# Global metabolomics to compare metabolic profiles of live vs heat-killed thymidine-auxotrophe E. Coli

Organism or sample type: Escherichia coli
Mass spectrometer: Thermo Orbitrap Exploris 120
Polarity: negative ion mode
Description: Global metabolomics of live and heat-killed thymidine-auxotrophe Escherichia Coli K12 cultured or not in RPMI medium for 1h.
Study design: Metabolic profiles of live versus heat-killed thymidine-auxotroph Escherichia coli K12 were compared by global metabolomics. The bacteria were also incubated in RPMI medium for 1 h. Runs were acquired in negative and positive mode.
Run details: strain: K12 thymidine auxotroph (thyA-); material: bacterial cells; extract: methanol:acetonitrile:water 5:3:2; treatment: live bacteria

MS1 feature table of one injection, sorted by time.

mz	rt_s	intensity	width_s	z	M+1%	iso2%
325.133	127	1.2e5	6	-	-	-
431.241	127	8.7e4	2	-	-	-
256.236	128	4.7e5	10	-	-	-
389.287	128	3.6e5	3	-	-	-
93.824	128	2.5e5	4	-	-	-
385.171	128	2.2e5	4	-	-	-
359.263	128	1.8e5	3	-	-	-
138.890	128	1.7e5	4	-	-	-
329.233	128	1.5e5	2	-	-	-
295.228	128	1.4e5	2	-	-	-
413.166	128	4.9e5	14	-	-	-
377.273	128	2.8e5	5	-	-	-
794.580	128	1.9e5	2	-	-	-
355.107	128	1.9e5	5	-	-	-
503.163	128	1.8e5	9	-	-	-
373.278	128	1.8e5	6	-	-	-
463.274	128	1.3e5	2	-	-	-
409.291	128	1.1e5	2	-	-	-
366.168	128	7.1e5	13	-	-	-
389.287	128	5.0e5	2	-	-	-
257.212	128	3.8e5	3	-	-	-
284.268	128	3.5e5	14	-	-	-
161.022	128	3.0e5	5	-	-	-
526.203	128	2.7e5	15	-	-	-
481.330	128	1.9e5	3	-	-	-
160.936	128	1.9e5	5	-	-	-
147.019	128	1.9e5	4	-	-	-
253.181	128	1.4e5	2	-	-	-
403.325	128	5.8e5	14	-	-	-
330.292	128	2.4e5	2	-	-	-
384.176	128	2.1e5	6	-	-	-
545.210	128	1.8e5	3	-	-	-
715.511	128	1.7e5	9	-	-	-
431.177	128	1.6e5	5	-	-	-
427.201	128	1.4e5	10	-	-	-
253.217	129	1.7e5	14	-	-	-
491.061	129	9.5e4	2	-	-	-
457.212	129	3.7e5	11	-	-	-
455.268	129	3.4e5	16	-	-	-
727.592	129	2.0e5	4	-	-	-
409.271	129	1.6e5	7	-	-	-
269.212	129	6.8e5	2	-	-	-
417.268	129	6.4e5	9	-	-	-
521.387	129	5.9e5	5	-	-	-
225.150	129	5.6e5	2	-	-	-
452.294	129	3.4e5	6	-	-	-
435.278	129	3.0e5	1	-	-	-
689.585	129	2.8e5	2	-	-	-
311.223	129	2.7e5	5	-	-	-
489.147	129	2.4e5	10	-	-	-
406.307	129	2.3e5	11	-	-	-
253.145	129	2.2e5	1	-	-	-
444.198	129	2.1e5	6	-	-	-
690.499	129	2.1e5	6	-	-	-
213.186	129	1.7e5	6	-	-	-
519.404	129	1.6e5	2	-	-	-
613.400	129	1.5e5	5	-	-	-
76.300	129	1.3e5	5	-	-	-
612.331	129	1.3e5	2	-	-	-
367.272	129	2.9e5	6	-	-	-
468.234	129	2.4e5	8	-	-	-
343.231	129	1.8e5	9	-	-	-
372.294	129	1.7e5	2	-	-	-
443.178	129	1.5e5	2	-	-	-
387.275	129	1.4e5	2	-	-	-
83.050	130	3.3e5	2	-	-	-
318.905	130	3.1e5	1	-	-	-
127.040	130	3.0e5	2	-	-	-
731.568	130	2.7e5	1	-	-	-
490.892	130	2.5e5	1	-	-	-
495.300	130	2.5e5	5	-	-	-
80.002	130	2.0e5	20	-	-	-
393.223	130	2.0e5	6	-	-	-
397.236	130	1.9e5	4	-	-	-
269.249	130	1.4e5	9	-	-	-
524.219	130	1.4e5	6	-	-	-
390.292	130	1.3e5	6	-	-	-
325.257	130	1.3e5	2	-	-	-
76.398	130	1.2e5	4	-	-	-
430.871	130	6.7e5	1	-	-	-
426.876	130	4.4e5	1	-	-	-
665.449	130	3.2e5	2	-	-	-
466.848	130	2.9e5	1	-	-	-
488.895	130	2.8e5	2	-	-	-
316.908	130	2.3e5	1	-	-	-
705.571	130	2.1e5	5	-	-	-
448.239	130	1.8e5	4	-	-	-
504.211	130	1.5e5	6	-	-	-
135.945	130	1.3e5	2	-	-	-
357.247	130	4.4e5	14	-	-	-
241.217	130	2.4e5	6	-	-	-
183.139	130	2.2e5	5	-	-	-
112.015	130	1.6e5	5	-	-	-
369.268	130	1.5e5	2	-	-	-
91.305	130	1.4e5	3	-	-	-
379.235	130	1.0e5	2	-	-	-
93.824	131	2.7e5	3	-	-	-
513.238	131	2.7e5	2	-	-	-
385.154	131	2.2e5	2	-	-	-
422.151	131	6.3e5	11	1	20	-
